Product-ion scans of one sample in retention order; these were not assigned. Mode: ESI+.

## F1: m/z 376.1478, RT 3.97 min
strong (>30%): 376.1475
medium (5-30%): 130.0662 321.1207
weak (<5%): 99.0851 105.0807 131.0692 170.0355 170.0595 204.0385 221.0501 227.0616 264.0987 270.1097 288.1482 302.1796 304.1056 307.1017 311.1137 312.1208 321.0538 322.1186 329.0907 344.6689 349.1361 362.1499 365.1192 367.1434 371.4259

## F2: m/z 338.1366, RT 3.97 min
strong (>30%): 163.1475 315.1071 338.1397
medium (5-30%): 99.0422 137.0582 137.0977 137.1343 144.9600 146.0277 149.1336 162.1277 177.0553 189.0574 203.1811 209.1289 242.0258 251.1039 252.0186 256.9940 258.0453 274.0679 275.2392 278.1196 291.1089 303.0439 303.0669 321.1059 334.1182

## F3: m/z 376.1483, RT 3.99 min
strong (>30%): 130.0646 376.1474
medium (5-30%): 99.0454 116.0743 131.0651
weak (<5%): 91.0151 140.8830 156.1352 161.1032 170.0627 170.1054 213.0526 218.0822 229.0838 256.1082 280.0667 282.0745 290.1264 292.1188 297.1122 315.1106 316.8072 318.0562 321.1198 337.0211 342.0788 343.1173 367.1281

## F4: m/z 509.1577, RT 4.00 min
strong (>30%): 251.0691 281.0797
medium (5-30%): 127.0395 165.0899 176.0686 188.0675 252.0659 262.1451 269.0747 282.0798 283.0898 299.0878 300.0941 488.2239 507.2209
weak (<5%): 151.1467 159.0269 207.1045 227.0552 236.1255 249.0707 259.0986 263.1454 377.1665 424.2104 447.2762 462.1632 463.2463

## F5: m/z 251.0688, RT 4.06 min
strong (>30%): 251.0686
medium (5-30%): 110.0394 125.0971 153.0426 159.1201 163.0732 165.0551 173.1318 186.0040 187.1489 205.1222 229.8593 233.0759 235.2062 243.1513 249.0793 249.1217

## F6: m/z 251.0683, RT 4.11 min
strong (>30%): 251.0690
weak (<5%): 83.0491 120.0459 123.0436 137.0598 146.0615 167.0809 177.0542 184.1357 195.0723 195.1360 202.0977 203.0285 215.1361 232.1429 233.1179 233.1913 237.0245 249.1111 249.1794

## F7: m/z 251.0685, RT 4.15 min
strong (>30%): 251.0675
medium (5-30%): 98.0344 120.0487 137.8950 155.1203 163.1052 185.0566 187.0668 187.1088 190.1705 195.0632 233.1562 235.1725
weak (<5%): 159.0756

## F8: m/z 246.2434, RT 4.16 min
strong (>30%): 189.0549 246.2435
medium (5-30%): 131.0485 203.0518 229.0861
weak (<5%): 99.0781 106.0880 115.0530 159.0506 161.0621 162.0753 170.0781 170.1655 173.0573 175.0377 201.0585 204.0512 211.0743 212.0532 212.0841 213.0505 215.0339 215.0722 219.0652 225.0900 228.2334 229.2354 244.1208

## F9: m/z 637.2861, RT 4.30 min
strong (>30%): 415.2115 475.2345
medium (5-30%): 161.0561 169.1001 175.1108 227.1082 371.1862 379.2005 397.2039 416.2169 439.2151 457.2190 476.2350 635.2301 637.2877
weak (<5%): 81.0335 133.1006 145.0486 147.1140 161.1341 163.1454 171.1148 179.0854 189.1292 243.1125 398.2115 402.6852 417.2195

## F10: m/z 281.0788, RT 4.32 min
strong (>30%): 281.0814
medium (5-30%): 109.0995 116.0679 131.0894 143.0833 145.0590 145.0941 150.0337 155.1075 159.1199 164.1498 190.0804 203.1858 211.0717 223.1492 239.0536 242.0662 243.0536 248.1205 254.1465 259.0526 266.1591 267.0524 271.1156
weak (<5%): 164.0584 198.0917 251.0906

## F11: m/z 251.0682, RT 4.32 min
strong (>30%): 251.0655
medium (5-30%): 81.0698 93.0717 146.0573 170.0379 187.1497 193.0138 203.0687 207.0689 235.1740 249.1005

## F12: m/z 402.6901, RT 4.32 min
strong (>30%): 402.6898
medium (5-30%): 139.0518 145.0305 149.0947 158.9967 167.0755 170.0604 173.0127 189.0614 196.1076 208.0947 258.0741 261.1200 267.0731 272.1131 275.2396 296.1389 305.2064 313.1463 318.0964 330.1656 334.6597 335.0432 335.1272 337.1666 386.2388 394.6905 401.1722

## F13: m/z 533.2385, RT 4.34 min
strong (>30%): 207.0637 259.0973
medium (5-30%): 143.0866 167.0737 181.0857 185.0943 186.0451 189.0567 189.0867 208.0692 209.0831 215.0907 215.1040 217.1200 229.0499 243.0992 260.0971 269.1236 275.1643 284.1579 288.0813 322.1948 337.1842 411.2137 413.1955 429.2256 512.2794 530.2247

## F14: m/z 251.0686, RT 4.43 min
strong (>30%): 105.0337 251.0686
medium (5-30%): 77.0413 107.0471 133.0705 134.0930 136.0741 166.0863 177.0939 181.0911 182.0354 195.0663 200.0830 220.0706 221.1989 232.1313 235.1782 236.0656 236.0997
weak (<5%): 130.0641 133.0992 175.1114 182.9720 196.9219 207.1040

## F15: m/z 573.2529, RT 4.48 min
strong (>30%): 345.2421 573.2504
medium (5-30%): 125.0566 161.1029 244.1784 346.2452 349.1423
weak (<5%): 81.0289 95.0320 143.0735 163.0792 182.0534 184.1108 207.0995 229.0916 243.1763 271.1636 288.0988 306.1375 307.1566 313.1751 318.1942 341.2942 343.1415 344.1334 416.1642 471.6794 571.2542

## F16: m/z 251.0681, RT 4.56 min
strong (>30%): 251.0665
medium (5-30%): 85.0666 95.0890 108.0831 109.0987 111.0781 113.0986 123.1131 127.1124 148.0817 158.1566 165.0752 167.0876 175.1383 181.0867 194.0013 194.1017 195.0626 201.0558 210.1265 211.0755 211.1150 222.1068 224.0240 228.0591 244.0881

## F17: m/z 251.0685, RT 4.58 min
strong (>30%): 121.0641 131.0527 135.0449 135.1173 156.0416 165.0850 166.0598 166.0903 174.0992 177.0906 180.0847 185.1166 187.1498 189.1651 193.0988 208.1141 209.0808 211.1117 219.0964 223.0648 235.1521

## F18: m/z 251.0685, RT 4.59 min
strong (>30%): 251.0706
medium (5-30%): 81.0704 95.0869 101.0584 121.1006 129.0670 137.0574 137.0972 143.0828 145.1040 147.1149 149.1033 152.1442 166.0824 181.1030 195.0681 201.1169 209.0783 217.1575 219.1390 220.1152 233.1186 244.9294
weak (<5%): 173.0979

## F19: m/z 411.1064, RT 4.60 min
strong (>30%): 229.0869 249.1077 381.0577 396.0821 411.1106
medium (5-30%): 109.0660 127.0436 158.0797 175.0352 185.0973 210.0741 223.1175 230.0895 255.1439 285.0484 308.1223 317.0716 327.2348 348.0779 350.1334 363.2069 369.0970 373.1248 374.1050 379.1015 380.1337 403.1678 409.2546

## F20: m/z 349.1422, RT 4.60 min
strong (>30%): 349.1437
medium (5-30%): 145.0645 159.0448 195.1275 229.0853 231.0972 252.0895 284.0963 302.0611 347.1832
weak (<5%): 86.0262 187.0411 187.1665 196.0389 219.1148 228.1472 230.0898 231.8592 232.0977 232.1320 247.1033 249.0961 259.0972 272.0621 307.0422 324.1211 344.6525 347.1446

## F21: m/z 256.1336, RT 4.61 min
strong (>30%): 105.0331 135.0801 229.0493 256.1351
medium (5-30%): 105.0716 136.0844 177.0524 189.0559 201.0568 205.0519 213.0537 217.0495 227.0699 243.0641 244.0701
weak (<5%): 120.0584 135.0365 161.0596 171.0840 173.0605 184.0548 185.0590 196.1163 202.0276 203.0352 231.0695 231.1003 243.1029

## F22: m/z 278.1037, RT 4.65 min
strong (>30%): 166.0506
medium (5-30%): 81.0318 113.0598 121.0284 167.0552 278.1077
weak (<5%): 114.0643 148.0385 149.0458 175.0773

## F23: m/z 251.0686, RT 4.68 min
strong (>30%): 251.0670
medium (5-30%): 195.0618
weak (<5%): 102.9701 104.9980 123.0432 123.0794 129.0081 134.0248 151.0793 161.1361 163.0513 163.1101 168.1151 174.0576 176.0600 191.1432 218.9762 223.1186 232.0580 233.1526 235.0989 248.0462 249.1556 249.2292

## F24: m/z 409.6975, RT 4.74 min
strong (>30%): 409.6971
medium (5-30%): 130.0649
weak (<5%): 131.0681 228.0626 254.1337 260.1130 281.0920 296.1232 297.1213 307.0753 324.6642 325.1563 331.6707 332.1678 338.6652 339.1588 339.6627 344.6541 345.1691 345.6720 347.1732 360.1844 360.6830 367.1872 374.1788 395.6980 396.2007 400.6973

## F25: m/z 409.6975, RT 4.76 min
strong (>30%): 409.6983
medium (5-30%): 130.0650
weak (<5%): 131.0676 170.0591 228.0636 250.0490 296.1551 305.1540 326.1447 330.1631 331.6664 338.1594 338.6639 339.1589 339.6653 345.1715 345.6670 360.1805 360.6863 367.1856 374.1736 374.6785 395.7052 396.2013 400.6895 401.1876 402.7019 407.2386

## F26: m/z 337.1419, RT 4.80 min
strong (>30%): 282.0931 337.1434
medium (5-30%): 200.0753 215.0837 255.0786 260.0989 273.0886 283.0947 294.1048
weak (<5%): 81.0693 95.0128 123.0788 128.0634 161.0604 187.0861 195.0657 199.0723 221.0557 225.0934 228.0719 239.1088 243.0339 251.0935 264.0844 268.0949 273.1513 285.1068 305.1116

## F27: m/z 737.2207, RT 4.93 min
strong (>30%): 365.0993 395.1116
medium (5-30%): 165.0904 335.0505 343.1305 366.0968 380.1002 396.1165
weak (<5%): 134.0649 141.0669 147.1158 153.0564 167.0704 175.0392 197.1328 209.1559 211.0734 229.0735 231.2124 257.1131 323.1964 373.0581 384.1165 397.1084 403.1518 409.1587 426.1586 456.2030

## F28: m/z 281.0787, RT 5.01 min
strong (>30%): 281.0816
medium (5-30%): 83.0468 149.1330 154.9151 172.0491 190.1252 193.0913 195.1296 203.1871 207.1755 210.0410 220.1105 220.1312 234.0911 242.1127 244.0452 246.2704 248.1477 249.1104 268.0763 269.1184
weak (<5%): 103.0571 105.0317 153.0530 186.0886 195.0363 219.0785 222.0892

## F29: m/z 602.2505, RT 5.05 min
strong (>30%): 602.2509
medium (5-30%): 177.0549 243.1749 265.1553 281.0769 310.1083 324.1249 338.1034 339.1060 345.2390 346.2447 349.1426 514.1482
weak (<5%): 81.0311 125.0576 178.0589 242.0464 246.1162 248.1292 259.0941 280.0634 284.0537 308.0574 311.1106 324.0891 327.1611 488.1767 572.1970

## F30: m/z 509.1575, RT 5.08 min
strong (>30%): 251.0694 281.0791 283.0950
medium (5-30%): 108.9715 142.0625 149.0980 177.0518 205.0499 251.1198 252.0701 253.0732 253.1421 261.1198 267.1119 269.0739 276.0916 281.0430 282.0808 284.0974 286.1810 299.0883 507.2205 509.1501
weak (<5%): 133.1066 145.1040 268.1676 324.1046 425.1913

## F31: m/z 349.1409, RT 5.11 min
strong (>30%): 349.1389
medium (5-30%): 131.0033 133.1022 143.1101 190.1613 193.0967 200.1196 229.0855 245.0119 258.1193 273.0157 301.9601 303.0755 311.1919 315.0724 347.0960
weak (<5%): 124.0939 151.1077 197.0133 199.1473 214.0867 217.0733 242.2311 245.0324 290.0651 302.0625 325.0364 347.2087

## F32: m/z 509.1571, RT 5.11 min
strong (>30%): 251.0695 281.0789
medium (5-30%): 159.0749 192.0962 214.1228 249.1648 252.0781 261.1097 263.0284 269.0811 279.0658 282.0820 283.0912 299.0893
weak (<5%): 173.0616 175.0405 181.1083 191.1066 202.1267 205.0457 230.0895 259.0977 296.1369 300.0600 346.1756 474.1791 480.2521 507.1906

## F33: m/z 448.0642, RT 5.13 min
strong (>30%): 194.0096 281.0779 448.0641
medium (5-30%): 136.0200 167.0730 195.0094 196.0099
weak (<5%): 114.0988 121.0656 149.1010 151.0743 158.0628 174.1421 176.0807 194.1039 200.1041 208.0894 214.9571 237.0502 243.0522 255.0564 270.1488 275.0829 282.0822 283.0768 307.1286 329.0895 359.0858

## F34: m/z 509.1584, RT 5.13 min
strong (>30%): 251.0701 281.0775
medium (5-30%): 252.0689 259.1010 269.0803 282.0871 299.0903
weak (<5%): 127.0749 165.0976 189.0544 213.0521 214.1252 231.0495 243.1025 267.0605 270.0849 274.0699 283.0988 295.1379 305.0797 360.1030 384.0737 393.0941 398.1761 407.0774 413.1178 507.1990 507.2547

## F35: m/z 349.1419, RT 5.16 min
strong (>30%): 349.1391
medium (5-30%): 203.0325 210.0518 213.0536 227.1243 231.0653 246.0871 249.1077 259.1019 271.0930 287.1262 329.1324 347.1545 347.2332
weak (<5%): 98.9748 122.0234 126.0644 139.0350 199.0635 204.0384 212.0123 287.0718 300.1256 317.1093 319.0657 319.2259 330.1403 339.2253

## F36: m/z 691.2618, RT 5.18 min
strong (>30%): 645.2288 691.2648
medium (5-30%): 145.0495 200.0972 455.1627 460.1937 471.2029 481.1889 485.1857 495.1964 513.1740 514.1791 514.2231 515.1894 523.1889 525.1824 530.2168 539.2000 551.1887 552.1939 555.1948 556.1900 557.2063 568.1866 573.2071 617.2165 618.2300 663.2334

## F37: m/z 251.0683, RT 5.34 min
strong (>30%): 251.0687
weak (<5%): 134.0605

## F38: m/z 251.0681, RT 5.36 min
strong (>30%): 251.0686
weak (<5%): 250.9169 251.0006

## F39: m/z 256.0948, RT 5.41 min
strong (>30%): 201.0543 229.0499
medium (5-30%): 161.0549 171.0776 177.0541 189.0560 189.0905 202.0266 203.0347 205.0507 213.0543 217.0478 226.0625 227.0720 243.0655 244.0704 256.0948
weak (<5%): 111.0419 143.0835 159.0793 173.0219 173.0612 174.0296 184.0470 185.0607 199.0823 229.0830 241.0883

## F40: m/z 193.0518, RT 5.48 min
strong (>30%): 151.0630 178.0265 193.0510
medium (5-30%): 134.0592 143.0270 150.0320 152.0319 155.0853 161.0346 166.0856 179.0328 179.0947
weak (<5%): 124.0382 128.0625 133.0455 134.0197 135.0358 135.0612 141.0745 150.0576 152.0594 156.0555 163.0611 164.0715 170.0422 175.0454 177.0930 184.0605

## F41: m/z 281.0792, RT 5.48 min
strong (>30%): 281.0808
medium (5-30%): 99.0425 107.0845 167.0742 170.0563 175.0371 181.0881 184.0046 185.0227 187.0366 194.0536 196.1118 210.0878 214.0271 215.0327 216.0837 222.0074 232.0389 234.0892 236.1451 237.1088 238.1563 239.1042 249.0712 262.0008 265.1488 268.0654 270.0907

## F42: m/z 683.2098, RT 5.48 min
strong (>30%): 455.1324
medium (5-30%): 383.1459 425.0848 440.1115 456.1354 457.1381
weak (<5%): 361.2361 384.1501 426.0880 441.1114

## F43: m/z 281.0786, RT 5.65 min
strong (>30%): 281.0821
medium (5-30%): 85.0628 101.0553 115.0727 118.1411 122.0655 123.1393 128.0611 141.0021 143.0240 177.0420 181.0856 189.0891 192.1449 195.1041 196.1158 197.0092 209.0928 213.0511 214.0630 234.0311 247.9719 251.0924 260.0943 261.1263 266.1593 267.0522 270.0417

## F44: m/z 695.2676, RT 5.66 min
strong (>30%): 323.1467 395.1118
medium (5-30%): 324.1504 365.0631 380.0872 396.1137
weak (<5%): 325.1527 366.0674 397.1182

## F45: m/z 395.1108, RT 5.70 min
strong (>30%): 395.1144
medium (5-30%): 84.9599 135.0428 145.0661 213.0521 227.0695 233.0554 241.0043 243.0676 248.0428 259.1017 260.0959 272.0764 279.0686 281.0833 285.0882 307.0475 342.6584 347.0704 357.6708 365.0664 367.1818 368.6783 379.1019 380.0878 386.1064 387.1314 393.2959

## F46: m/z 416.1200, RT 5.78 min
strong (>30%): 181.0891 389.0885 404.1134
medium (5-30%): 168.0130 168.0573 182.0904 196.1128 198.0689 211.0339 229.0413 259.1004 260.1024 297.0453 308.1090 313.0334 315.0534 328.0588 331.0425 333.0623 343.0834 346.0666 351.0728 361.0926 371.0802 374.0634 390.0960 403.1134 416.1199

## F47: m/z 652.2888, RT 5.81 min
strong (>30%): 369.1317
medium (5-30%): 267.0639 370.1362
weak (<5%): 285.0732 323.1514 371.1400

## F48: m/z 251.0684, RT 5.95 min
strong (>30%): 195.0648 251.0698
medium (5-30%): 95.0867 133.1035 145.0672 177.0919 187.1104 196.0579 197.1590 200.1042 217.1532 239.1032
weak (<5%): 97.0639 105.0735 137.0604 153.0540 159.1110 189.1278 193.1011 212.0790 231.0772 233.0954

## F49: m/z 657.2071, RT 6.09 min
strong (>30%): 243.0679 259.0967 270.0771 279.0772 288.0858 296.0793 315.0526 397.0861 399.1177 408.1280 416.1219 528.1669 528.6683 529.1678 536.1625 536.6623
medium (5-30%): 189.0540 260.1018 287.0719 297.0871 400.1289 407.1164 409.1400 410.1232 415.0952 417.1261 425.1228 529.6744

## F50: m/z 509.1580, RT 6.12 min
strong (>30%): 251.0685 281.0805 509.1622
medium (5-30%): 183.0942 196.1143 198.1268 249.1868 252.0702 265.0824 267.0645 268.1698 269.0779 270.0814 282.0842 299.0918 401.1154
weak (<5%): 145.0631 194.1046 224.1236 226.1180 240.0971 266.0853 286.1771 300.0936 348.1159 371.2716 477.1029 490.1712

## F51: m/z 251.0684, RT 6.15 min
strong (>30%): 195.0667 251.0686
medium (5-30%): 121.1020 146.9983 171.0344 172.1111 174.0058 177.0489 192.0770 205.0889 229.0887 241.0429 249.1717

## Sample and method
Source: Citrus sinensis
MS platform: maXis 4G
Preparation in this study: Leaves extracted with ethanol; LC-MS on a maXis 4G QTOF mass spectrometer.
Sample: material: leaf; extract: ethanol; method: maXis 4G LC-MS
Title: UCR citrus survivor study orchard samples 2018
